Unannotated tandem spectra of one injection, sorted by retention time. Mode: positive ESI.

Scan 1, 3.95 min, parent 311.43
ABUNDANT [>20%] | 124.20, 135.18, 161.26, 235.34, 265.38, 279.37, 311.43, 311.47
LESS ABUNDANT [5-20%] | 136.18, 138.19, 209.32, 237.35, 275.41, 293.40, 293.44, 294.39, 294.42, 311.51

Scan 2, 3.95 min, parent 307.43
ABUNDANT [>20%] | 275.38, 307.43, 307.47
LESS ABUNDANT [5-20%] | 71.12, 113.17, 115.15, 229.32, 247.35, 257.35, 289.40, 289.44, 290.39, 307.51
LOW ABUNDANCE [<5%] | 81.11, 230.31, 245.34, 261.38, 262.37

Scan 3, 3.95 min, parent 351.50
ABUNDANT [>20%] | 333.47, 351.50, 351.54
LESS ABUNDANT [5-20%] | 265.38, 274.38, 292.41, 301.42, 305.45, 310.44, 311.43, 315.45, 319.45, 333.44, 334.46, 351.47, 351.58
LOW ABUNDANCE [<5%] | 166.21

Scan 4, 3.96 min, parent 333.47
ABUNDANT [>20%] | 315.45, 333.47, 333.51
LESS ABUNDANT [5-20%] | 110.17, 149.21, 150.21, 173.54, 173.55, 255.35, 273.39, 281.38, 299.41, 301.42, 316.47, 333.44, 333.55
LOW ABUNDANCE [<5%] | 87.92, 333.40

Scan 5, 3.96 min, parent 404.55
ABUNDANT [>20%] | 173.54, 173.55, 305.40, 323.43, 333.43, 341.46, 351.46, 369.48, 387.51, 404.54, 404.58, 404.61
LESS ABUNDANT [5-20%] | 86.18, 277.38, 323.40, 369.45, 386.51, 387.54

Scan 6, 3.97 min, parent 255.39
ABUNDANT [>20%] | 173.55, 237.36, 255.39, 255.42
LESS ABUNDANT [5-20%] | 81.15, 107.19, 117.17, 118.17, 121.22, 128.13, 135.21, 175.27, 177.28, 182.26, 195.31, 209.27, 220.32, 238.34

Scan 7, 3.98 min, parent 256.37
ABUNDANT [>20%] | 256.41, 256.44, 256.52
LESS ABUNDANT [5-20%] | 150.24, 153.13, 164.27, 175.27, 182.30, 182.33, 196.29, 196.33, 209.27, 224.35, 238.34, 238.42, 256.37, 256.39, 256.42

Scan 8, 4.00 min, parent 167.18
ABUNDANT [>20%] | 57.09, 75.12, 79.13, 85.04, 91.14, 93.16, 103.07, 107.19, 121.22, 139.21, 149.17, 149.24, 167.24, 167.25, 167.27
LESS ABUNDANT [5-20%] | 107.16, 109.17, 121.18

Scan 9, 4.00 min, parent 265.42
ABUNDANT [>20%] | 72.15, 219.37, 247.39, 265.42
LESS ABUNDANT [5-20%] | 265.38
LOW ABUNDANCE [<5%] | 164.26, 177.28, 178.29, 204.33, 219.33, 233.32, 247.35, 248.34, 248.37, 248.39, 265.46

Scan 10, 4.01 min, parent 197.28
ABUNDANT [>20%] | 55.07, 79.13, 81.15, 105.17, 107.16, 109.17, 123.20, 137.20, 151.23, 169.25, 179.25
LESS ABUNDANT [5-20%] | 91.14, 95.14, 95.18, 114.08, 133.20, 137.23, 197.32

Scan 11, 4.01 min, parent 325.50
ABUNDANT [>20%] | 136.21, 153.25, 218.33, 278.41, 308.42, 325.46, 325.50, 325.54
LESS ABUNDANT [5-20%] | 93.13, 124.20, 155.22, 169.22, 213.29, 247.39, 250.39, 280.40, 307.43, 307.47

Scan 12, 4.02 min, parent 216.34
ABUNDANT [>20%] | 99.14, 181.27
LESS ABUNDANT [5-20%] | 71.12, 105.14, 135.21, 152.23, 156.26, 163.24, 170.26, 198.29, 199.29, 216.24, 216.32, 216.34, 216.35
LOW ABUNDANCE [<5%] | 93.16, 124.20, 180.25

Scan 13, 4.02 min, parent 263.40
ABUNDANT [>20%] | 245.37, 263.40
LESS ABUNDANT [5-20%] | 202.31, 217.35, 230.33, 231.34, 245.30, 263.36, 263.44
LOW ABUNDANCE [<5%] | 173.54, 177.28, 203.32, 217.31, 231.31, 246.36, 246.38, 263.44

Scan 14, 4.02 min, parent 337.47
ABUNDANT [>20%] | 114.20, 147.21, 173.54, 194.30, 236.35, 247.35, 261.38, 275.37, 276.40, 289.40, 294.42, 307.43, 321.43, 321.46, 322.41, 322.45
LESS ABUNDANT [5-20%] | 69.10, 85.11

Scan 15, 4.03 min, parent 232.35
ABUNDANT [>20%] | 101.16, 151.22, 169.25, 197.28, 232.36, 232.40
LESS ABUNDANT [5-20%] | 55.07, 59.11, 79.13, 106.07, 107.16, 123.20, 137.20, 173.54, 179.25, 215.30, 232.31, 232.33

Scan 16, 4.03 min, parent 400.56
ABUNDANT [>20%] | 169.22, 319.43, 347.46, 365.45, 365.49, 383.48, 383.51, 400.55, 400.61
LESS ABUNDANT [5-20%] | 99.14, 111.15, 127.16, 155.19, 187.25, 301.41, 337.43, 337.46, 400.58

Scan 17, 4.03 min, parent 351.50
ABUNDANT [>20%] | 160.26, 173.55, 260.35, 293.40, 302.40, 334.46, 335.46, 335.49
LESS ABUNDANT [5-20%] | 87.13, 127.17, 142.23, 159.22, 274.38, 290.39, 303.40, 320.49, 321.43

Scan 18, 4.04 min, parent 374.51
ABUNDANT [>20%] | 293.39, 321.42, 338.39, 339.44, 357.47, 374.54, 374.57
LESS ABUNDANT [5-20%] | 235.33, 247.34, 275.36, 297.39, 303.39, 311.42, 321.45, 339.41, 339.48, 374.41, 374.60

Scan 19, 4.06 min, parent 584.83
ABUNDANT [>20%] | 128.20, 170.25, 584.82
LESS ABUNDANT [5-20%] | 111.15, 135.19, 142.23, 146.84, 146.84, 146.85, 167.25, 171.25, 173.54, 202.31, 246.79, 247.30, 304.78, 403.32, 499.48

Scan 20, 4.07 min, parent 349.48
ABUNDANT [>20%] | 349.49, 349.52, 349.56
LESS ABUNDANT [5-20%] | 140.21, 158.24, 173.54, 289.40, 303.43, 304.42, 309.45, 317.43, 331.46, 331.49, 331.51, 332.44, 349.45

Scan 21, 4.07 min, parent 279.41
ABUNDANT [>20%] | 149.17, 219.27, 261.38, 279.37, 279.41, 279.45
LESS ABUNDANT [5-20%] | 173.54, 177.28, 219.33, 233.36, 234.34, 247.35, 262.37, 279.49
LOW ABUNDANCE [<5%] | 190.31, 201.30, 235.38, 251.39

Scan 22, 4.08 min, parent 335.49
ABUNDANT [>20%] | 317.46, 335.46, 335.49, 335.53
LESS ABUNDANT [5-20%] | 122.18, 243.35, 257.38, 275.41, 289.44, 303.43, 317.43, 318.45
LOW ABUNDANCE [<5%] | 149.17, 242.30, 258.37, 304.44, 318.41, 319.45

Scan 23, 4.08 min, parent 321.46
ABUNDANT [>20%] | 303.43, 321.46, 321.50
LESS ABUNDANT [5-20%] | 277.43, 289.40
LOW ABUNDANCE [<5%] | 173.54, 229.32, 245.37, 247.35, 261.38, 271.38, 275.41, 280.40, 304.42, 321.43, 321.54

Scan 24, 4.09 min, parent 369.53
ABUNDANT [>20%] | 136.20, 173.54, 335.45, 352.45, 352.49, 353.47, 369.50, 369.53, 369.57
LESS ABUNDANT [5-20%] | 218.26, 289.39, 292.41, 307.42, 317.42, 328.41, 334.46, 351.47, 351.50

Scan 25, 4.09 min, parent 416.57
ABUNDANT [>20%] | 173.54, 289.39, 317.42, 335.44, 345.44, 345.48, 353.44, 353.47, 363.47, 363.50, 381.46, 381.50, 382.50, 399.52, 416.56, 416.59, 416.62
LESS ABUNDANT [5-20%] | 321.41

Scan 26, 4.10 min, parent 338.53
ABUNDANT [>20%] | 338.50, 338.53, 338.57
LESS ABUNDANT [5-20%] | 307.43, 320.43, 321.43, 321.46, 338.46
LOW ABUNDANCE [<5%] | 146.85, 234.34, 276.40, 289.40, 293.40, 297.44, 320.47, 320.50, 322.45

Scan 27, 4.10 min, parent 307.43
ABUNDANT [>20%] | 289.40, 307.43, 307.47, 307.51
LESS ABUNDANT [5-20%] | 104.13, 110.18, 120.20, 122.18, 140.21, 146.19, 168.23, 173.54, 229.32, 247.35, 257.35, 275.37, 289.44, 290.39

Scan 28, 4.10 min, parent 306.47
ABUNDANT [>20%] | 306.44, 306.47, 306.51
LESS ABUNDANT [5-20%] | 104.13, 137.20, 140.21, 168.23, 289.41
LOW ABUNDANCE [<5%] | 110.18, 122.18, 146.19, 173.54, 247.35, 257.35, 261.38, 275.38, 288.45, 289.44

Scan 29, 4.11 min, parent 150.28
ABUNDANT [>20%] | 91.14, 119.20
LESS ABUNDANT [5-20%] | 150.28

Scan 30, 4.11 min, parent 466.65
ABUNDANT [>20%] | 126.18, 138.19, 152.22, 168.23, 173.54, 214.28, 256.34, 274.36, 407.56, 448.62, 449.56, 449.60, 449.63, 450.59, 466.64, 466.67, 466.71
LESS ABUNDANT [5-20%] | 435.57

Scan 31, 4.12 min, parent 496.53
ABUNDANT [>20%] | 179.24, 180.25, 207.26, 208.27, 236.30, 309.42, 337.44, 461.57, 464.47, 465.48, 479.60, 479.64, 496.53, 496.64, 496.72
LESS ABUNDANT [5-20%] | 147.24, 461.60, 496.68

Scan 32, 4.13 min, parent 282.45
ABUNDANT [>20%] | 89.15, 133.22, 282.45
LESS ABUNDANT [5-20%] | 177.29, 282.41, 282.49
LOW ABUNDANCE [<5%] | 80.13, 87.13, 194.31, 195.32, 222.37, 239.39, 250.35, 264.38

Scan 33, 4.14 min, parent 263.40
ABUNDANT [>20%] | 231.34, 245.37, 263.40
LESS ABUNDANT [5-20%] | 202.31, 203.32, 217.35, 263.36
LOW ABUNDANCE [<5%] | 173.54, 203.28, 204.30, 222.33, 230.33, 245.33, 246.36, 263.44, 263.44

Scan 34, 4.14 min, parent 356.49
ABUNDANT [>20%] | 85.11, 127.16, 173.54, 275.36, 293.39, 303.42, 320.55, 321.42, 321.45, 322.41, 338.46, 338.58, 339.44, 356.49, 356.52, 356.54, 356.56, 356.60

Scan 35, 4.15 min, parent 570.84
ABUNDANT [>20%] | 124.20, 142.23, 174.29
LESS ABUNDANT [5-20%] | 83.13, 150.28, 170.25, 175.29, 570.84
LOW ABUNDANCE [<5%] | 111.15, 125.20, 127.17, 146.85, 146.86, 173.54, 188.28, 535.68, 552.74, 570.79

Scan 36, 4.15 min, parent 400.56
ABUNDANT [>20%] | 169.22, 365.49, 400.61
LESS ABUNDANT [5-20%] | 99.14, 111.15, 127.16, 155.19, 164.31, 173.54, 187.25, 301.41, 319.43, 337.43, 347.46, 365.45, 383.48, 383.51, 400.58

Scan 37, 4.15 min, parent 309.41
ABUNDANT [>20%] | 59.11, 291.39, 291.42, 309.41, 309.45, 309.49
LESS ABUNDANT [5-20%] | 175.25, 218.30, 228.29, 231.34, 246.32, 259.33, 263.40, 264.35, 277.39, 292.37, 292.41, 309.53

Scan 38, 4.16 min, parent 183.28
ABUNDANT [>20%] | 71.12, 95.18, 99.14, 114.08, 123.20, 125.18, 132.10, 155.26, 165.25, 183.28
LESS ABUNDANT [5-20%] | 81.15, 93.16, 97.16, 109.17, 109.21, 127.20, 137.23, 141.23

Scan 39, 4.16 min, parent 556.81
ABUNDANT [>20%] | 174.29
LESS ABUNDANT [5-20%] | 83.13, 110.17, 124.20, 160.26, 173.54, 175.29, 218.32, 366.58, 556.81
LOW ABUNDANCE [<5%] | 88.16, 156.26, 170.25, 182.26, 200.29, 352.55, 367.58, 556.76

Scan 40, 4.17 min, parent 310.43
ABUNDANT [>20%] | 310.43, 310.47, 310.51
LESS ABUNDANT [5-20%] | 111.15, 141.19, 155.22, 161.26, 233.33, 250.35, 292.41, 292.48, 293.40, 293.44, 310.40, 310.45, 310.54
LOW ABUNDANCE [<5%] | 81.11, 109.14

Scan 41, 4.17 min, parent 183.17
ABUNDANT [>20%] | 71.12, 95.18, 99.14, 114.08, 123.20, 125.18, 155.26, 165.25, 183.28
LESS ABUNDANT [5-20%] | 57.00, 81.15, 93.16, 97.16, 127.20, 132.10, 137.23, 141.23, 142.10

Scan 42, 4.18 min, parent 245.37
ABUNDANT [>20%] | 227.31, 245.37
LESS ABUNDANT [5-20%] | 111.15, 245.33
LOW ABUNDANCE [<5%] | 69.14, 85.11, 93.16, 100.17, 145.22, 158.25, 173.54, 177.15, 181.27, 184.26, 185.26, 185.29, 227.34, 245.41

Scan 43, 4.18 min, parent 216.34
ABUNDANT [>20%] | 142.23, 199.15, 216.32, 216.34, 216.35
LESS ABUNDANT [5-20%] | 99.14, 100.18, 110.17, 124.20, 125.18, 157.24, 173.14, 173.54, 181.27, 184.28, 199.29, 216.36, 216.37

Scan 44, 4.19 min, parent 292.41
ABUNDANT [>20%] | 246.36, 274.38, 292.41, 292.44, 292.48
LESS ABUNDANT [5-20%] | 186.28, 214.30, 231.32, 242.32, 248.37, 251.29, 275.41
LOW ABUNDANCE [<5%] | 70.13, 232.33, 260.39, 274.42, 292.52

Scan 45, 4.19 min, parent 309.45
ABUNDANT [>20%] | 59.11, 291.39, 291.42, 292.41, 309.41, 309.45, 309.49
LESS ABUNDANT [5-20%] | 218.30, 231.34, 246.36, 249.37, 250.39, 259.33, 264.35, 274.38, 277.39, 309.53

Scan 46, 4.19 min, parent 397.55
ABUNDANT [>20%] | 141.19, 299.42, 317.42, 345.44, 362.48, 362.52, 363.47, 363.50, 379.53, 380.51, 380.55, 381.50, 381.53, 397.56, 397.59, 397.63
LESS ABUNDANT [5-20%] | 146.84, 169.22

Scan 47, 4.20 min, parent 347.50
ABUNDANT [>20%] | 315.45, 347.50
LESS ABUNDANT [5-20%] | 242.34, 255.37, 287.42, 313.40, 316.45, 347.47, 347.54, 347.58
LOW ABUNDANCE [<5%] | 173.55, 213.31, 227.34, 255.40, 285.38, 330.46

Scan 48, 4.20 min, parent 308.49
ABUNDANT [>20%] | 308.49, 308.53
LESS ABUNDANT [5-20%] | 170.29, 291.39, 291.42, 308.42, 308.45
LOW ABUNDANCE [<5%] | 58.12, 59.11, 137.20, 263.40, 277.39, 290.43, 290.46, 292.41, 308.44

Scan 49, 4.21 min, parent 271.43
ABUNDANT [>20%] | 271.43
LESS ABUNDANT [5-20%] | 81.15, 130.21, 154.24, 182.28, 271.38, 271.41
LOW ABUNDANCE [<5%] | 88.16, 94.16, 95.18, 141.23, 151.22, 173.54, 193.28, 253.37, 254.35, 271.34

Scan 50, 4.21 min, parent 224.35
ABUNDANT [>20%] | 60.10, 62.12, 118.10, 137.20, 166.25, 194.24, 208.30
LESS ABUNDANT [5-20%] | 81.15, 109.17, 117.09, 124.20, 125.18, 138.23, 162.13, 173.54, 180.28, 185.26, 209.29

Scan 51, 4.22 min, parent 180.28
ABUNDANT [>20%] | 57.02, 120.20, 180.24, 180.28, 180.35
LESS ABUNDANT [5-20%] | 93.16, 114.08, 117.09, 134.19, 134.23, 138.19, 139.21, 146.85, 152.26, 162.22, 162.25, 173.54, 180.32

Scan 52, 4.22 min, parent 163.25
ABUNDANT [>20%] | 163.25
LESS ABUNDANT [5-20%] | 105.14, 118.18, 136.21, 145.22, 148.21
LOW ABUNDANCE [<5%] | 91.14, 93.15, 95.14, 135.23, 163.20, 163.27, 163.28

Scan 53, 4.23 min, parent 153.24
ABUNDANT [>20%] | 95.14, 96.15
LESS ABUNDANT [5-20%] | 112.15, 140.17
LOW ABUNDANCE [<5%] | 68.13, 136.21

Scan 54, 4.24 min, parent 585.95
ABUNDANT [>20%] | 173.55, 184.35, 202.31, 284.47, 585.96
LESS ABUNDANT [5-20%] | 84.16, 123.24, 126.18, 138.19, 167.25, 170.25, 173.54, 204.29, 318.43, 350.49, 505.64, 551.73, 585.85

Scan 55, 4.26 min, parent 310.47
ABUNDANT [>20%] | 310.47, 310.51
LESS ABUNDANT [5-20%] | 88.13, 132.21, 160.23, 190.31, 192.29, 250.39, 310.44, 310.54
LOW ABUNDANCE [<5%] | 135.18, 149.24, 161.26, 165.25, 252.37, 268.42, 292.41

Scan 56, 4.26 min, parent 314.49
ABUNDANT [>20%] | 87.13, 89.15, 103.14, 131.20, 133.22, 149.21, 297.45, 314.51
LESS ABUNDANT [5-20%] | 59.11, 147.21, 175.27, 177.29, 240.40, 251.40, 254.39, 279.42, 314.49
LOW ABUNDANCE [<5%] | 105.14

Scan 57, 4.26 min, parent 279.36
ABUNDANT [>20%] | 111.15, 149.17, 191.26, 219.27, 219.28, 221.26, 261.38, 279.37, 279.41, 279.45
LESS ABUNDANT [5-20%] | 69.10, 149.21, 163.24, 173.54, 193.24, 219.33, 247.35, 261.33

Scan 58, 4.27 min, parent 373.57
ABUNDANT [>20%] | 373.57
LESS ABUNDANT [5-20%] | 84.16, 86.18, 129.23, 227.36, 271.40, 293.39, 314.49, 339.44, 358.53, 373.51, 373.55, 373.65
LOW ABUNDANCE [<5%] | 123.17, 185.35, 311.42, 321.42, 357.47

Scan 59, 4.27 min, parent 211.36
ABUNDANT [>20%] | 211.36
LESS ABUNDANT [5-20%] | 67.12, 69.14, 81.15, 93.16, 95.18, 101.14, 107.19, 109.21, 115.17, 121.22, 124.16, 129.20, 135.19, 138.19, 141.21, 155.24
LOW ABUNDANCE [<5%] | 99.12

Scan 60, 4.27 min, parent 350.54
ABUNDANT [>20%] | 350.54
LESS ABUNDANT [5-20%] | 301.42, 319.45, 332.51, 333.47, 350.47, 350.51, 350.58
LOW ABUNDANCE [<5%] | 124.24, 173.55, 222.37, 273.39, 291.42, 309.45, 332.44, 333.44

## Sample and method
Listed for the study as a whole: Synechococcus, environmental samples
Mass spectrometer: Orbitrap ID-X
Extract: PPL solid-phase extraction
Method: Orbitrap ID-X, positive mode, MS2
Project: DOM Interlab-LCMS 2021 - lab13
